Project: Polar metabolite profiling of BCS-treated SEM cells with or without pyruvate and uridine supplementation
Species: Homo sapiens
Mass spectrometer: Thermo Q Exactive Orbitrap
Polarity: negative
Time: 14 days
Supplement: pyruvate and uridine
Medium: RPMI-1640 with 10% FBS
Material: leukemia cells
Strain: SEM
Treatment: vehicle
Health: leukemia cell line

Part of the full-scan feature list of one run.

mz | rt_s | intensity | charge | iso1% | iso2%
74.962 | 1092 | 9.6e4 | - | - | -
399.883 | 1092 | 9.4e4 | - | - | -
82.087 | 1092 | 9.2e4 | - | - | -
661.773 | 1092 | 8.5e4 | - | - | -
243.979 | 1092 | 7.7e4 | - | - | -
384.876 | 1092 | 7.6e4 | - | - | -
481.887 | 1092 | 6.5e4 | - | - | -
408.856 | 1092 | 6.4e4 | - | - | -
185.976 | 1093 | 2.1e5 | - | - | -
228.841 | 1093 | 2.0e5 | - | - | -
229.026 | 1093 | 1.6e5 | - | - | -
139.000 | 1093 | 1.5e5 | - | - | -
439.862 | 1093 | 9.5e4 | - | - | -
294.772 | 1093 | 8.9e4 | - | - | -
163.015 | 1095 | 1.7e5 | - | - | -
527.330 | 1095 | 1.6e5 | - | - | -
311.938 | 1095 | 1.3e5 | - | - | -
101.989 | 1095 | 1.1e5 | - | - | -
253.927 | 1095 | 9.1e4 | - | - | -
189.008 | 1095 | 8.3e4 | - | - | -
102.990 | 1095 | 7.9e4 | - | - | -
122.963 | 1096 | 1.9e5 | - | - | -
100.001 | 1096 | 9.9e4 | - | - | -
386.881 | 1096 | 9.4e4 | - | - | -
146.987 | 1096 | 8.9e4 | - | - | -
540.820 | 1096 | 6.0e4 | - | - | -
124.001 | 1098 | 2.2e5 | - | - | -
792.745 | 1098 | 1.0e5 | - | - | -
412.886 | 1098 | 7.4e4 | - | - | -
71.014 | 1099 | 1.5e5 | - | - | -
162.905 | 1099 | 1.0e5 | - | - | -
240.950 | 1099 | 7.6e4 | - | - | -
157.051 | 1099 | 6.4e4 | - | - | -
266.929 | 1101 | 1.2e5 | - | - | -
154.947 | 1101 | 6.4e4 | - | - | -
162.954 | 1102 | 2.1e5 | - | - | -
122.964 | 1102 | 1.1e5 | - | - | -
620.785 | 1104 | 1.3e5 | - | - | -
122.972 | 1104 | 1.2e5 | - | - | -
693.766 | 1105 | 1.2e5 | - | - | -
